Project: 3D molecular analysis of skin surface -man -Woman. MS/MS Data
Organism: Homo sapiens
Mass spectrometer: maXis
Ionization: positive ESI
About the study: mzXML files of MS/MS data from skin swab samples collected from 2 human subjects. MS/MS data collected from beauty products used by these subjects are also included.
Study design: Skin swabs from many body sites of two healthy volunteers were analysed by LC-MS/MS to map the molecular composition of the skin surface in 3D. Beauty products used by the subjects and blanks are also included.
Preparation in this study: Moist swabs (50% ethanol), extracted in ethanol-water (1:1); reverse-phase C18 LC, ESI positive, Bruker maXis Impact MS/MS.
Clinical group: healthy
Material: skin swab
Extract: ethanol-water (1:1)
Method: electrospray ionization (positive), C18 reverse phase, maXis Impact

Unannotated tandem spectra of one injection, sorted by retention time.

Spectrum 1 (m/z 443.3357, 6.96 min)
#m/z	abundance
96.985	6
105.071	4
109.102	4
121.098	5
133.071	5
144.078	4
159.909	6
176.079	4
188.098	5
201.158	5
267.157	4
285.176	4
318.116	4
325.112	5
341.196	7
358.223	6
369.253	7
370.401	6
392.233	4
393.448	4
423.326	6
426.271	5
426.501	5
440.440	5
441.268	6
441.300	5
441.402	5
443.334	100

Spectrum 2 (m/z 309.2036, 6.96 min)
#m/z	abundance
91.053	28
119.011	24
119.041	26
121.106	26
133.101	24
135.099	38
139.070	26
154.097	36
155.873	10
160.131	33
205.109	26
210.197	24
219.175	23
225.069	22
229.193	20
236.072	36
239.103	30
253.253	26
267.171	32
271.137	22
281.084	29
290.111	30
292.156	27
307.169	38
307.193	19
307.227	26
309.208	100

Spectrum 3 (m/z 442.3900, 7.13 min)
#m/z	abundance
112.071	9
119.089	10
136.938	9
175.151	8
187.027	9
188.025	6
191.074	10
203.111	7
211.104	7
233.078	12
264.269	10
279.162	7
285.254	6
299.185	7
313.254	7
325.309	10
345.237	8
347.245	7
355.673	8
360.207	9
361.155	6
383.246	7
401.143	7
405.340	9
432.267	7
439.316	8
440.365	7
442.387	100

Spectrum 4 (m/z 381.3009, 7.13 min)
#m/z	abundance
91.053	37
107.069	77
135.113	27
146.107	28
148.962	48
159.120	52
170.990	35
185.097	25
187.029	100
191.140	27
215.174	47
242.109	22
271.248	38
279.222	33
289.248	50
291.166	26
292.298	26
298.146	20
301.219	27
303.289	60
311.221	25
319.239	33
319.296	22
322.251	38
323.270	27
358.207	41
379.329	29
381.302	64

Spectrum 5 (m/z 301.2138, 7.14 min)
#m/z	abundance
113.094	41
121.098	85
127.854	98
129.115	90
131.084	69
142.117	71
149.132	57
175.153	60
179.025	43
195.215	66
197.127	59
203.173	83
219.211	64
220.214	100
225.147	66
237.217	71
239.244	64
240.959	72
258.244	64
283.273	66
299.173	48

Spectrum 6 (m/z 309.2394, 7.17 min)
#m/z	abundance
103.075	18
109.099	19
110.989	16
161.094	16
162.809	16
189.129	17
191.146	17
202.136	21
209.151	20
211.204	44
229.213	52
241.132	16
248.236	18
257.191	21
258.190	19
261.085	16
266.203	23
267.163	62
267.202	18
275.262	17
285.167	15
286.184	20
287.183	32
294.255	25
303.177	17
307.185	16
307.221	77
309.240	100

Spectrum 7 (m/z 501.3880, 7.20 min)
#m/z	abundance
138.060	15
158.962	13
180.956	14
186.929	18
201.144	13
215.175	21
242.106	14
246.121	15
273.034	18
273.178	100
274.181	19
285.163	17
300.332	14
311.218	15
348.228	14
350.207	21
358.238	15
372.806	14
388.823	15
418.251	14
438.296	14
441.318	14
464.420	15
465.252	14
487.316	16
498.363	27
499.296	15
499.370	35

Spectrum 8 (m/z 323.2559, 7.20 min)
#m/z	abundance
95.031	20
105.999	15
106.895	23
122.055	16
123.114	19
126.138	14
139.100	12
148.122	18
151.144	14
163.101	17
193.152	19
206.185	16
208.139	16
235.201	17
243.207	18
257.237	15
261.217	15
264.078	12
267.163	12
276.187	13
281.802	19
283.133	16
290.169	14
302.198	20
305.253	20
321.180	14
321.237	38
323.254	100

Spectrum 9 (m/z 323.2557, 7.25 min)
#m/z	abundance
87.060	1
107.082	9
129.831	9
145.043	8
145.103	9
151.126	2
152.810	7
155.143	9
162.995	6
183.174	8
200.822	11
233.069	8
255.192	10
259.208	5
267.166	8
268.939	13
275.209	8
299.168	8
315.891	7
321.239	9
323.254	100

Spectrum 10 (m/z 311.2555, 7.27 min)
#m/z	abundance
113.878	2
123.117	12
134.993	10
136.121	11
149.098	17
152.119	8
161.092	7
180.106	20
200.802	8
223.058	15
226.187	11
241.225	5
259.272	20
272.880	14
287.180	12
293.129	4
295.273	18
296.296	11
297.274	21
309.742	3
311.256	100

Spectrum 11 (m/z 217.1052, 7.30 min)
#m/z	abundance
164.104	9
175.111	7
184.118	6
189.047	6
191.843	8
206.883	1
212.129	7
217.104	100

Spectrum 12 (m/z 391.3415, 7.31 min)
#m/z	abundance
99.865	42
103.954	26
107.066	42
133.085	38
134.086	26
149.021	28
167.001	42
173.131	27
175.132	30
177.115	35
195.130	36
196.127	46
258.948	42
285.271	30
293.822	35
305.187	31
323.247	38
335.300	27
345.345	45
347.263	27
349.191	23
350.173	34
353.268	23
357.963	29
377.351	30
388.995	22
389.201	66
391.341	100

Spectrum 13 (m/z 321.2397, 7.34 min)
#m/z	abundance
96.853	5
117.897	5
121.096	6
139.143	5
151.891	4
160.134	6
182.900	4
183.093	4
194.796	5
199.094	4
203.167	6
206.205	5
215.201	3
242.305	4
248.211	6
251.183	4
257.186	5
270.210	4
276.201	5
277.234	6
278.209	8
285.217	6
293.184	6
305.260	5
317.737	2
319.172	6
319.226	20
321.240	100

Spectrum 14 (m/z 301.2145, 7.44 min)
#m/z	abundance
91.055	36
111.112	27
128.118	27
135.114	30
136.114	27
160.971	29
162.132	34
163.145	37
193.193	32
207.215	25
208.826	30
211.213	37
217.185	12
217.857	34
219.202	32
220.209	32
223.213	34
225.227	22
229.220	16
235.201	22
237.223	24
245.104	20
253.213	71
265.250	31
276.108	23
283.269	54
298.070	20
299.193	100

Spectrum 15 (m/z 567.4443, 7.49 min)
#m/z	abundance
133.084	46
140.081	63
160.131	44
175.093	48
177.109	82
197.225	54
198.224	42
207.786	71
254.131	57
282.842	45
283.167	44
283.263	73
285.274	100
303.171	56
307.214	46
309.188	55
309.248	48
314.149	48
340.160	52
371.224	75
441.343	42
448.669	50
510.250	46
533.247	49
556.141	48
564.728	62
565.342	83
565.454	48

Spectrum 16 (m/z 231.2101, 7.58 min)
#m/z	abundance
109.095	18
121.098	20
132.095	11
133.064	21
135.116	22
147.111	10
149.134	9
151.153	18
162.134	14
167.050	18
170.073	17
175.148	39
194.143	25
211.168	14
212.045	15
229.079	4
231.212	100

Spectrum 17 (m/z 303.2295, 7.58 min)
#m/z	abundance
143.022	74
175.066	86
189.222	28
191.088	12
201.163	64
219.208	64
221.086	80
225.987	10
239.232	84
242.072	52
246.896	16
283.271	90
286.176	60
301.085	100
301.138	72

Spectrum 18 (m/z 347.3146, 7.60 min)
#m/z	abundance
113.129	42
114.048	41
128.152	47
137.131	18
151.097	82
153.088	45
155.178	39
158.970	33
160.961	53
209.041	30
211.098	27
211.176	41
218.169	12
219.865	29
262.996	61
269.265	40
294.767	46
304.208	11
304.246	33
306.130	36
307.249	44
337.212	57
345.075	31
345.119	47
345.164	33
345.239	100

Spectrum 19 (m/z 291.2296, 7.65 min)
#m/z	abundance
82.961	38
140.105	26
142.119	20
146.119	34
160.132	100
163.101	26
179.065	32
219.178	25
233.230	27
247.240	29
253.244	27
255.154	22
273.222	27
274.180	21
289.129	39
291.228	36

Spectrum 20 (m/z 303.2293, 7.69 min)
#m/z	abundance
153.053	59
216.057	60
219.172	84
256.255	48
261.224	66
295.184	83
301.140	100
301.195	88

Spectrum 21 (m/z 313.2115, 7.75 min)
#m/z	abundance
118.085	49
123.116	65
134.069	44
143.043	55
150.999	46
153.132	38
177.052	59
197.192	59
225.218	49
231.204	40
234.231	74
235.213	56
238.245	47
239.220	44
249.220	55
250.212	41
251.126	46
251.237	53
252.244	59
255.234	49
267.225	59
268.234	47
268.264	48
285.237	38
297.284	39
311.164	84
311.176	100
313.214	73

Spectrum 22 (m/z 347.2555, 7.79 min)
#m/z	abundance
124.050	4
153.159	3
155.975	3
165.866	2
167.088	2
171.105	4
183.789	2
221.151	2
244.733	3
258.260	3
270.970	2
273.047	2
274.091	2
289.122	2
295.191	3
296.197	3
304.840	2
314.728	3
316.854	2
332.928	2
335.861	3
335.971	3
340.792	2
345.082	2
345.141	3
345.208	2
345.245	4
347.256	100

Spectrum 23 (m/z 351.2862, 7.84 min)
#m/z	abundance
103.881	6
109.100	7
111.113	4
135.111	6
137.136	9
179.025	5
207.141	6
218.178	7
236.179	5
246.140	7
256.836	10
258.254	6
276.270	7
280.097	8
293.174	7
309.242	7
313.285	8
322.258	5
331.299	6
332.155	7
335.292	5
338.807	5
348.975	10
349.191	22
349.267	9
351.286	100

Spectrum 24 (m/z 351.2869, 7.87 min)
#m/z	abundance
87.928	9
107.852	8
117.967	11
118.887	6
135.109	12
157.872	6
204.813	6
218.172	8
253.048	6
256.300	10
263.235	12
273.887	10
275.268	10
295.280	9
305.233	10
313.163	9
313.293	20
314.206	9
322.680	10
323.771	8
331.307	11
336.263	8
338.738	8
349.186	8
349.271	63
349.303	8
349.340	12
351.286	100

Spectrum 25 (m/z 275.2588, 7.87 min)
#m/z	abundance
103.061	35
105.055	28
119.002	33
126.138	6
131.102	39
140.102	26
153.019	39
216.209	38
235.974	7
245.113	13
257.244	100
258.243	56
273.103	38
275.255	28

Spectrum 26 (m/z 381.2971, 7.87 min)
#m/z	abundance
137.885	9
165.044	11
205.126	17
252.092	15
252.870	19
268.264	14
279.222	13
293.184	14
295.193	11
297.185	9
306.043	23
307.197	14
310.201	13
312.156	15
312.223	12
313.198	35
314.213	19
323.209	18
331.223	12
338.353	10
349.083	20
357.252	13
361.296	14
366.360	12
379.205	10
379.277	49
379.344	8
381.293	100

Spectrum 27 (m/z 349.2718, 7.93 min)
#m/z	abundance
91.000	3
105.071	3
123.020	3
138.147	2
176.983	3
207.135	2
210.913	2
211.029	2
215.265	3
218.133	2
267.092	2
275.255	2
275.962	2
294.293	3
305.249	4
307.064	2
309.150	2
313.230	2
322.194	2
333.273	2
339.243	3
347.126	2
347.256	6
349.272	100

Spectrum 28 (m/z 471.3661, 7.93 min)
#m/z	abundance
102.924	4
121.104	7
218.954	8
221.136	6
223.094	7
244.774	10
254.138	8
263.161	7
321.205	5
351.200	9
357.334	4
368.206	7
386.393	5
387.262	5
406.330	7
413.224	6
421.240	6
433.199	6
439.355	9
448.374	9
454.183	4
462.976	6
468.262	9
469.301	6
469.331	6
469.392	9
469.573	8
471.366	100

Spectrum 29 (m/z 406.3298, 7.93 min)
#m/z	abundance
107.068	13
133.085	13
135.002	13
181.168	13
195.104	12
256.749	13
270.976	7
274.203	10
285.725	11
321.205	13
322.062	10
326.179	10
327.190	10
339.207	8
340.238	6
345.193	13
349.276	12
350.281	11
360.318	17
361.277	7
363.190	12
368.213	3
371.217	14
390.921	8
391.354	27
406.329	100

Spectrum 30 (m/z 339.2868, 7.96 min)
#m/z	abundance
135.005	7
140.999	10
145.069	7
167.835	7
170.153	6
189.891	7
191.135	7
201.183	6
211.961	2
217.115	10
241.896	6
247.253	8
248.854	10
257.148	5
257.298	4
270.109	7
285.274	6
292.278	7
298.301	2
303.296	8
337.100	13
337.205	6
337.329	6
339.288	100

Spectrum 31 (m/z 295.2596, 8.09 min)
#m/z	abundance
84.868	17
149.017	17
160.133	100
161.136	17
293.136	16
293.239	30

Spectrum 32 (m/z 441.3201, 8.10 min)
#m/z	abundance
133.103	35
135.002	17
153.201	17
155.109	20
195.093	14
201.155	21
263.212	18
287.197	18
315.884	12
324.223	17
343.299	22
347.231	24
361.307	19
370.152	23
373.241	27
373.280	15
381.297	19
385.826	22
390.980	23
393.353	18
394.352	16
414.321	20
415.034	18
425.376	17
426.358	17
439.268	16
439.352	17
441.321	100

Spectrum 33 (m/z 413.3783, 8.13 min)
#m/z	abundance
107.084	31
134.988	25
144.976	31
159.118	27
191.141	26
230.093	15
231.174	26
245.082	21
283.237	35
301.261	28
349.206	22
354.248	22
355.231	31
370.922	18
392.213	33
394.400	20
395.366	82
396.355	49
397.393	22
410.433	33
411.340	34
413.379	100

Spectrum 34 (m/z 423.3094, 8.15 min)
#m/z	abundance
109.064	10
139.124	1
150.853	9
170.993	5
184.881	9
205.055	1
261.095	12
299.212	11
308.241	12
311.250	9
322.744	9
323.281	10
325.019	9
353.268	10
355.936	7
362.242	6
382.250	12
385.189	14
385.226	9
385.271	6
387.172	9
395.329	10
398.191	9
403.199	10
421.171	8
421.230	21
421.303	16
423.310	100

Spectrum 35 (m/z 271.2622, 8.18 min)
#m/z	abundance
103.075	54
135.002	42
135.111	41
141.979	26
156.978	9
157.011	13
157.180	21
157.965	24
173.973	46
177.164	29
193.991	41
230.987	28
242.010	24
242.125	32
252.231	10
269.089	39
269.246	29
271.261	100

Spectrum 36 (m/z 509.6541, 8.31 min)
#m/z	abundance
214.148	15
225.114	11
254.138	15
264.198	9
269.194	9
356.282	9
381.204	9
381.698	10
393.310	11
404.167	11
427.188	11
449.838	10
467.225	11
479.396	14
490.339	11
502.337	15
506.409	10
507.265	12
507.333	29
507.399	10
507.663	18
509.654	100

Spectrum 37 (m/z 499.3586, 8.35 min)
#m/z	abundance
133.090	21
155.111	19
198.124	17
226.951	13
239.229	14
258.113	10
263.148	17
263.749	12
325.152	8
355.276	16
372.807	13
382.165	14
389.718	16
395.302	20
414.726	10
425.791	12
429.896	16
458.401	16
459.322	11
479.977	17
493.469	9
496.232	9
496.343	19
496.844	19
497.256	17
497.314	14
497.358	34
499.365	100

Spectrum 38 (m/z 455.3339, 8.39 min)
#m/z	abundance
102.065	36
111.041	7
127.149	20
133.083	31
151.095	31
201.031	20
209.030	30
235.207	22
255.259	30
256.051	41
284.813	25
304.975	22
313.303	29
341.255	22
343.236	28
350.039	21
375.349	24
391.106	28
391.917	29
406.334	19
409.933	27
440.106	7
452.179	24
452.319	40
453.022	26
453.362	32
453.370	36
455.331	100

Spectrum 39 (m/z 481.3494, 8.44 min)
#m/z	abundance
128.953	7
209.756	10
218.278	8
310.166	3
323.947	7
362.007	4
400.235	8
417.214	6
435.372	6
437.222	6
439.347	4
439.701	3
441.239	7
445.849	9
458.060	5
477.089	5
478.286	9
479.252	8
479.341	6
479.409	4
479.788	3
481.352	100

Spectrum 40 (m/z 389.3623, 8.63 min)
#m/z	abundance
89.906	33
117.091	49
118.963	26
127.148	32
135.095	25
141.162	27
155.178	27
177.840	25
195.211	24
197.225	48
198.227	24
247.945	28
255.268	51
255.307	38
256.267	25
278.877	21
295.931	27
313.306	100
314.307	35
316.316	29
323.145	21
327.201	21
345.223	22
346.178	22
348.184	22
371.379	25
387.267	21
389.365	44

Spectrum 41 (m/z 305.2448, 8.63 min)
#m/z	abundance
112.988	55
119.080	74
232.881	70
240.968	60
265.115	72
288.122	72
288.298	55
303.109	100
305.247	98

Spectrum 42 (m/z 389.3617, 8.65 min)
#m/z	abundance
99.080	29
113.133	33
117.092	34
127.147	40
141.164	31
197.223	52
198.232	23
213.217	25
214.230	22
255.269	100
256.272	19
257.276	19
267.264	17
271.098	35
271.262	19
273.133	19
304.257	19
313.307	57
314.316	21
315.315	27
316.167	16
346.189	27
346.263	17
347.292	24
349.861	28
371.360	24
387.095	32
387.295	23

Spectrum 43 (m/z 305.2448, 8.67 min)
#m/z	abundance
82.026	42
225.960	5
245.114	52
256.935	53
289.150	35
302.804	31
305.244	100

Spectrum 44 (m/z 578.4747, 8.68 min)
#m/z	abundance
175.127	12
179.111	18
260.947	12
262.961	19
283.177	14
311.250	12
326.301	11
378.291	14
381.010	15
384.760	10
389.023	14
397.259	12
451.249	13
468.922	13
483.361	10
496.662	15
513.042	9
519.100	9
520.284	10
536.433	17
575.264	18
575.312	17
575.400	11
575.709	15
576.320	13
576.391	16
576.870	18
578.470	100

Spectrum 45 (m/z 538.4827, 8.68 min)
#m/z	abundance
108.083	69
109.062	45
165.134	56
176.079	60
201.022	46
238.267	65
245.139	54
266.242	64
267.254	47
269.226	44
270.289	59
272.259	63
276.161	64
282.247	47
283.281	51
294.283	54
314.273	51
336.924	50
401.036	50
401.156	44
412.189	46
413.268	44
451.731	50
458.972	46
475.157	45
479.227	71
520.467	92
538.480	100

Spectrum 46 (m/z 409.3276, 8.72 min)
#m/z	abundance
117.930	6
124.872	7
135.002	6
174.788	12
248.293	5
267.313	7
279.103	6
279.312	3
287.035	5
292.265	5
298.164	4
299.674	6
326.722	4
339.823	8
342.032	6
344.266	5
361.235	5
366.074	4
367.214	7
383.652	3
395.187	7
398.013	8
400.084	5
405.741	6
406.748	8
407.208	6
407.310	7
409.328	100

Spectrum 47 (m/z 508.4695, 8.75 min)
#m/z	abundance
135.002	44
142.941	50
165.082	48
196.865	33
208.179	35
225.212	33
228.233	33
271.246	20
280.260	41
285.261	45
288.936	30
291.190	50
298.277	32
309.994	33
315.000	40
335.172	25
337.150	41
371.195	48
373.226	48
383.206	28
422.221	42
445.131	28
490.453	32
495.420	22
503.833	40
504.101	26
506.275	27
508.472	100

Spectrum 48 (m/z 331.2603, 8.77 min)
#m/z	abundance
129.988	26
134.998	14
171.001	8
195.176	26
289.152	44
292.871	20
293.252	21
311.917	33
329.090	39
329.118	32
329.190	29
329.357	37
331.260	100

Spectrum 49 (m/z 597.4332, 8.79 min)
#m/z	abundance
89.057	5
95.968	4
133.106	6
177.118	7
248.880	5
265.945	7
313.202	7
327.208	5
338.050	4
341.336	5
359.011	4
378.210	6
385.369	5
404.695	5
444.002	4
445.858	5
451.368	8
453.385	5
466.653	6
471.209	4
538.509	4
542.966	5
553.422	6
579.498	6
580.483	5
585.862	8
595.393	20
597.432	100

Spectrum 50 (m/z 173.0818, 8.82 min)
#m/z	abundance
91.053	88
144.078	100
162.051	20
171.087	79

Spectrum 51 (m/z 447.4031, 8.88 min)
#m/z	abundance
112.116	18
117.092	26
125.132	17
141.162	22
158.962	17
175.138	22
195.121	20
195.207	17
197.228	62
213.854	18
226.951	16
242.915	17
255.265	52
256.273	22
270.973	19
277.190	18
277.933	19
290.115	16
313.308	100
315.004	17
322.094	17
372.999	22
404.427	18
417.336	18
423.285	18
438.846	22
445.202	16
447.403	93
